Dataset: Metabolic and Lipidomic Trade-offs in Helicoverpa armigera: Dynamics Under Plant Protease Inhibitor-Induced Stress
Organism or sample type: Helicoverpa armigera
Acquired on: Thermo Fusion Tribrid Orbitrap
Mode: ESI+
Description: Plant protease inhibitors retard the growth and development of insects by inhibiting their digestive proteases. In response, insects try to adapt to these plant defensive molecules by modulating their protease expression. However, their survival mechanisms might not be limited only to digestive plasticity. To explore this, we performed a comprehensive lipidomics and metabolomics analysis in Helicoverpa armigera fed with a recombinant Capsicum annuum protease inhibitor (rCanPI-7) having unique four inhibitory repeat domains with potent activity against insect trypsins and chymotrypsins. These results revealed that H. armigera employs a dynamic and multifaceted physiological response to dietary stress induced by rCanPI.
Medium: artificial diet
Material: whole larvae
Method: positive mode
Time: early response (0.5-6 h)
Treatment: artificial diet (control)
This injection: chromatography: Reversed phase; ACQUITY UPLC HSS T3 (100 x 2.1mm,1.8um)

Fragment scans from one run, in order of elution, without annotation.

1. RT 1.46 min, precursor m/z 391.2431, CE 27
strong (>30%): 391.243
weak (<5%): 149.023 317.206

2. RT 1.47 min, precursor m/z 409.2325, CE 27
strong (>30%): 308.195 374.241 392.252
medium (5-30%): 130.049 148.842 321.165
weak (<5%): 81.069 84.044 86.958 117.046 119.085 129.065 147.075 148.059 148.822 148.831 148.853 148.863 148.874 148.882 207.111 228.786 239.270 252.304 276.309 277.044 373.346 374.269

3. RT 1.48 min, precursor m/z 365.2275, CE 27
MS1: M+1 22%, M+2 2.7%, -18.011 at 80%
strong (>30%): 365.227
medium (5-30%): 239.124
weak (<5%): 89.873 95.900 112.111 151.047 169.057 203.052 209.114 209.835 235.130 252.243 265.140

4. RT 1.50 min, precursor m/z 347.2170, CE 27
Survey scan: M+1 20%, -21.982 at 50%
strong (>30%): 285.296 347.217
medium (5-30%): 148.834 148.844 148.854 284.293 329.322
weak (<5%): 77.971 79.082 85.101 88.075 102.091 104.109 145.922 148.823 148.867

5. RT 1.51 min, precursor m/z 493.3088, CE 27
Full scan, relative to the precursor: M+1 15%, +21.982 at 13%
strong (>30%): 184.072
medium (5-30%): 185.076
weak (<5%): 86.096 124.999 357.199 475.298 493.308

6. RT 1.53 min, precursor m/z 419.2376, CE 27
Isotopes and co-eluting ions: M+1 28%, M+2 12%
strong (>30%): 419.238
weak (<5%): 154.865 163.111 359.215 383.231 408.799 408.837

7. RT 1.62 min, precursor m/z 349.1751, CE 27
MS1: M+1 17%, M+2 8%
strong (>30%): 148.840 148.851 199.168 287.303 332.293
medium (5-30%): 95.085 106.881 115.902 138.995 147.079 148.818 148.827 148.860 180.102 235.979 285.295 312.347

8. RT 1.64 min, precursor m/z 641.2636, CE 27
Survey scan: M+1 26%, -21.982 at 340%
strong (>30%): 286.988 641.263
medium (5-30%): 461.202
weak (<5%): 131.084 268.978 304.999 310.312 406.951 406.986 536.708 567.019

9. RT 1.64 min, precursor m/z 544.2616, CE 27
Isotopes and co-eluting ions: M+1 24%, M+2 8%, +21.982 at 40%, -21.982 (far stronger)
strong (>30%): 207.997 337.271
medium (5-30%): 120.965 184.072 185.076 186.076 457.230
weak (<5%): 95.085 110.021 359.255 544.260

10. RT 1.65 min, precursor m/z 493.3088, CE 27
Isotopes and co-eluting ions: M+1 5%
strong (>30%): 184.072
medium (5-30%): 104.106 185.076 475.299 493.309
weak (<5%): 86.096 105.110 106.853 148.822 148.833 148.844 148.856 148.865 310.244 338.236 357.145 416.226

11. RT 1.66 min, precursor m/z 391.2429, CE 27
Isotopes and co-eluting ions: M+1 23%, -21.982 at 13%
strong (>30%): 391.243
weak (<5%): 149.022 317.206

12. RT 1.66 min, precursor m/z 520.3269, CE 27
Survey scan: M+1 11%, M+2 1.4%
strong (>30%): 184.072 185.076
medium (5-30%): 186.076
weak (<5%): 86.096 104.106 335.256 502.317 520.327

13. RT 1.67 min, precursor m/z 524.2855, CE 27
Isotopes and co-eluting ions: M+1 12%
strong (>30%): 337.271 338.275 339.278
weak (<5%): 81.070 83.085 88.039 93.069 95.085 96.088 97.100 98.104 106.049 109.101 110.104 121.100 123.116 133.100 136.119 137.132 263.235 264.238 265.241 352.273

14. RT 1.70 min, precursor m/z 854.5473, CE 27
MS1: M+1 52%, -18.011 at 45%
strong (>30%): 146.981 481.229 540.303
medium (5-30%): 86.096 335.256 357.237
weak (<5%): 104.106 482.232 483.235 520.238 541.307 542.310

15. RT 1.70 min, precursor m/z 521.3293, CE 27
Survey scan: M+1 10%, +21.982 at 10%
strong (>30%): 184.072 185.076 186.076
medium (5-30%): 187.080
weak (<5%): 86.096 87.099 104.106 167.979 335.256 336.259 337.272 460.190 503.319 521.332

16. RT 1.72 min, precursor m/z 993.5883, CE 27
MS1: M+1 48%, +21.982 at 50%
strong (>30%): 184.072
medium (5-30%): 518.321
weak (<5%): 86.096 124.999 500.310

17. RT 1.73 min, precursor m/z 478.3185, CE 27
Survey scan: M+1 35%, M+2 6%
strong (>30%): 306.277 478.319
medium (5-30%): 337.262
weak (<5%): 81.070 95.085 335.256 336.259

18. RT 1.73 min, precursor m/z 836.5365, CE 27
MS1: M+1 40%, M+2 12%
strong (>30%): 146.981 481.229 540.302
medium (5-30%): 86.096 335.256 357.237
weak (<5%): 104.106 520.237

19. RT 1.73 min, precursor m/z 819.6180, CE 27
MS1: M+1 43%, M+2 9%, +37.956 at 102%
strong (>30%): 184.072
medium (5-30%): 518.321
weak (<5%): 86.096 104.106 500.309

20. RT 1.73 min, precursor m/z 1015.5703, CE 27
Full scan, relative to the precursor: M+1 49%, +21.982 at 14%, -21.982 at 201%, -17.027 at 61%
strong (>30%): 146.981 481.229 540.302
medium (5-30%): 86.096 184.072 335.256 357.238
weak (<5%): 87.919 94.046 104.107 110.024 118.073 164.006 278.187 326.141 408.419 408.447 557.671

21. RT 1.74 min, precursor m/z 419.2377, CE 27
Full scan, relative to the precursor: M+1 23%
strong (>30%): 419.238
weak (<5%): 173.502 185.077 271.149

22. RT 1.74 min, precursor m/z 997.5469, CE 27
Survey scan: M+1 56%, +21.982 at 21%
strong (>30%): 335.256
weak (<5%): 95.085 148.833 148.843 184.073 216.062 304.261 337.271 476.273 522.249

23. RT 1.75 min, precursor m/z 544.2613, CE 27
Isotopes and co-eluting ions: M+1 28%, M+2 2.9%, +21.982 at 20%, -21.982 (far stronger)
strong (>30%): 207.997 337.271
medium (5-30%): 120.965 184.072 457.230
weak (<5%): 95.085 104.106 110.021 185.076 186.076 359.254 439.220 544.262

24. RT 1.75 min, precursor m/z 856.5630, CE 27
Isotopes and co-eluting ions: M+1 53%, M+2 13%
strong (>30%): 146.981 481.229 540.303
medium (5-30%): 86.096 335.256 357.238
weak (<5%): 104.106 482.233 483.236 541.306 542.308

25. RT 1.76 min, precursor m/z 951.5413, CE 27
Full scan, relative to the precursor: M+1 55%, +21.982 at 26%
strong (>30%): 335.256
weak (<5%): 81.069 95.085 304.261 476.275

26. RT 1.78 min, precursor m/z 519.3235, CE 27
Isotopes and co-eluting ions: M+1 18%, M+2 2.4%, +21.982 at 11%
strong (>30%): 184.073
medium (5-30%): 185.075
weak (<5%): 86.096 104.107 105.110 501.315 519.325

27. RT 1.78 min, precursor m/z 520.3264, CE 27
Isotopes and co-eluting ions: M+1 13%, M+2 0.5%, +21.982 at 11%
strong (>30%): 184.072 185.076
medium (5-30%): 104.107 186.077
weak (<5%): 86.096 105.110 124.999 167.979 335.256 459.186 502.317 520.328

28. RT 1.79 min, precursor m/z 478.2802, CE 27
strong (>30%): 306.277 337.262
medium (5-30%): 335.256 336.259

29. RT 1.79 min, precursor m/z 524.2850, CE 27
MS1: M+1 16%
strong (>30%): 337.272 338.275 339.278
medium (5-30%): 88.039
weak (<5%): 81.070 83.085 93.069 95.085 96.088 97.101 106.049 107.085 109.100 110.104 121.100 123.116 124.119 133.100 137.132 155.009 173.019 245.225 246.229 263.236 264.238 265.242 350.267 352.272

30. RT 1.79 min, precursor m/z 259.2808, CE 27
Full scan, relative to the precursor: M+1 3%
strong (>30%): 259.281
medium (5-30%): 241.270
weak (<5%): 85.101 105.069 161.131

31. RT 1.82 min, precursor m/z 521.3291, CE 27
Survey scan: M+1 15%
strong (>30%): 184.072 185.076 186.077
medium (5-30%): 104.107 105.110 187.080 336.259 337.273 460.189 503.320 521.331
weak (<5%): 86.096 106.111 167.979 185.989 335.256 401.237 459.187

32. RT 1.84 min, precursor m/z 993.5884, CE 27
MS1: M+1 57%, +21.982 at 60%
strong (>30%): 184.072 518.321
medium (5-30%): 104.106 500.310
weak (<5%): 86.096 290.768 503.022 518.278 594.055 600.362

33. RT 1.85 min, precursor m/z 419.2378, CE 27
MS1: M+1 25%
strong (>30%): 419.238
weak (<5%): 124.920 134.131 185.077 207.032 271.150 361.230 392.412

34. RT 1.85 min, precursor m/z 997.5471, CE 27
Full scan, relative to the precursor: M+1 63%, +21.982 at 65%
strong (>30%): 335.256
medium (5-30%): 337.272 476.274
weak (<5%): 184.072 261.219 304.262 408.247 458.262 522.250 647.447 831.433 853.494

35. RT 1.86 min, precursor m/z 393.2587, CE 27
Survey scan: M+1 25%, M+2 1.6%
strong (>30%): 393.259
weak (<5%): 126.052 268.262 290.243 335.301 376.257

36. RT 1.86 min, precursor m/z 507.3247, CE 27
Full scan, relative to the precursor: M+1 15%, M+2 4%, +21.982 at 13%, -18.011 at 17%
strong (>30%): 184.072
medium (5-30%): 185.076
weak (<5%): 86.096 104.106 148.838 148.849 162.955 338.275 489.314 507.325

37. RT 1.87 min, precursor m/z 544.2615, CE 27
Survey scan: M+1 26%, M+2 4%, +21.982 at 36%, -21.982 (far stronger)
strong (>30%): 207.997 337.272 457.230
medium (5-30%): 120.965 184.072 439.219 544.261
weak (<5%): 95.085 104.106 109.101 110.021 162.955 176.991 185.075 186.076 189.986 195.002 282.033 359.254 377.264 455.201 485.204 526.251

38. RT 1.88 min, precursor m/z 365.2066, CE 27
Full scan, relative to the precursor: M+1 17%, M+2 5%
strong (>30%): 191.103 209.113 221.113 277.139
medium (5-30%): 112.094 143.151 150.008 255.015

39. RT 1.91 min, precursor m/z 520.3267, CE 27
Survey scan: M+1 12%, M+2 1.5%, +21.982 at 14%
strong (>30%): 104.107 184.072 185.076
medium (5-30%): 105.110 186.077 337.272 459.186 502.317 520.327
weak (<5%): 86.060 86.096 87.099 106.110 124.999 167.979 335.256

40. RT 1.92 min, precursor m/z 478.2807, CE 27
strong (>30%): 306.277 337.262
medium (5-30%): 335.256 336.260

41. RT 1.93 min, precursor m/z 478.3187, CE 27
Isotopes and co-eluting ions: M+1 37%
strong (>30%): 478.319
medium (5-30%): 306.277
weak (<5%): 335.256 336.259 337.262

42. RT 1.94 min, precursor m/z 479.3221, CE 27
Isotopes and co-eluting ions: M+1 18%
strong (>30%): 479.322
medium (5-30%): 307.281
weak (<5%): 306.277 336.259 338.264

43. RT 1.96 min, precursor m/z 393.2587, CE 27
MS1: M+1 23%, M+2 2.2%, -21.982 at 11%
strong (>30%): 393.258
weak (<5%): 376.257

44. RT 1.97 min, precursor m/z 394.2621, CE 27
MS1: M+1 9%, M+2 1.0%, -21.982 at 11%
strong (>30%): 394.262
weak (<5%): 173.499 195.122 377.260

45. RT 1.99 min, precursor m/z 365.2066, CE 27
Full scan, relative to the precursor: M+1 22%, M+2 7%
strong (>30%): 191.103 221.113 277.139
medium (5-30%): 146.119 153.838 164.798 209.113 218.758 235.129 261.974 274.123 308.938 314.897 365.206

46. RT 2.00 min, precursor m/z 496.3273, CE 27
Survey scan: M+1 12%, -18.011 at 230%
strong (>30%): 184.072 185.076 186.076
weak (<5%): 86.096 104.106 200.039 311.256 324.288 478.318 496.327

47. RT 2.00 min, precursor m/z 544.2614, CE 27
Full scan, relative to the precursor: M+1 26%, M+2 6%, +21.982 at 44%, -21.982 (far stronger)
strong (>30%): 184.072 207.997 337.271 457.230
medium (5-30%): 120.965 439.219 544.260
weak (<5%): 86.096 104.106 107.085 109.101 110.021 176.992 185.076 189.987 195.002 272.860 282.033 359.254 371.376 377.263 398.757 402.781 409.485 457.268 465.714 526.253 526.328

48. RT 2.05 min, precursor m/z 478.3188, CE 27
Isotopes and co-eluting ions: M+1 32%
strong (>30%): 478.319
medium (5-30%): 306.277
weak (<5%): 335.255 336.259 337.262 342.207

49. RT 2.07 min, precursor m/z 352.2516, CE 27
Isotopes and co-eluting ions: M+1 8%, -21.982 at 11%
strong (>30%): 352.252
weak (<5%): 95.085 126.055

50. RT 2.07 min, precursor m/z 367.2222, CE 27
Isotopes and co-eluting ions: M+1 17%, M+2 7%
strong (>30%): 148.819 148.828 148.839 148.850 148.861 363.885

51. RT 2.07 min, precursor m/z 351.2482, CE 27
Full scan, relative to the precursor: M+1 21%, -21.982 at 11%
strong (>30%): 351.248
weak (<5%): 153.088
